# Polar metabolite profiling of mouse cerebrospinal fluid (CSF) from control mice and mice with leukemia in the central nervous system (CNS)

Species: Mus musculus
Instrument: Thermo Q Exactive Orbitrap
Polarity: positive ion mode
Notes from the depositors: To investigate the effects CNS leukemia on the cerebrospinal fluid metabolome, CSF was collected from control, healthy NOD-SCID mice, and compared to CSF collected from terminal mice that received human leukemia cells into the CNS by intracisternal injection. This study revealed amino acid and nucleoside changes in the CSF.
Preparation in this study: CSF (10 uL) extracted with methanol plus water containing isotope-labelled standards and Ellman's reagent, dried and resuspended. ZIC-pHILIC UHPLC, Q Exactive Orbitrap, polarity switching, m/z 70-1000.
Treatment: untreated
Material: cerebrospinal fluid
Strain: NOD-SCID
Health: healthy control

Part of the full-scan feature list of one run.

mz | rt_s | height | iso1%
84.064 | 554 | 3.2e5 | -
170.058 | 554 | 3.1e5 | -
115.087 | 554 | 2.8e5 | -
117.102 | 554 | 2.6e5 | -
131.047 | 556 | 2.5e6 | -
130.054 | 556 | 2.4e6 | -
147.125 | 556 | 2.0e6 | -
130.089 | 556 | 1.8e6 | -
147.086 | 556 | 1.1e6 | -
337.883 | 556 | 1.1e6 | -
147.087 | 556 | 9.3e5 | -
130.058 | 556 | 9.1e5 | -
505.819 | 556 | 8.2e5 | 49
251.102 | 556 | 7.8e5 | -
209.092 | 556 | 7.8e5 | -
225.123 | 556 | 7.3e5 | -
293.145 | 556 | 7.2e5 | -
367.149 | 556 | 7.1e5 | -
130.060 | 556 | 6.9e5 | -
80.049 | 556 | 6.0e5 | -
98.060 | 556 | 4.8e5 | -
130.063 | 556 | 4.7e5 | -
151.047 | 556 | 4.5e5 | -
285.107 | 556 | 3.9e5 | -
81.033 | 556 | 3.9e5 | -
337.725 | 556 | 2.1e5 | -
169.058 | 557 | 2.4e6 | -
230.113 | 557 | 1.3e6 | -
161.128 | 557 | 7.5e5 | -
110.060 | 557 | 6.8e5 | -
325.209 | 557 | 6.6e5 | -
433.611 | 557 | 6.6e5 | -
335.144 | 557 | 4.7e5 | -
85.052 | 557 | 4.5e5 | -
83.049 | 557 | 4.3e5 | -
127.058 | 557 | 4.3e5 | -
363.138 | 557 | 2.6e5 | -
169.097 | 559 | 2.5e6 | -
147.084 | 559 | 2.4e6 | -
147.028 | 559 | 2.2e6 | -
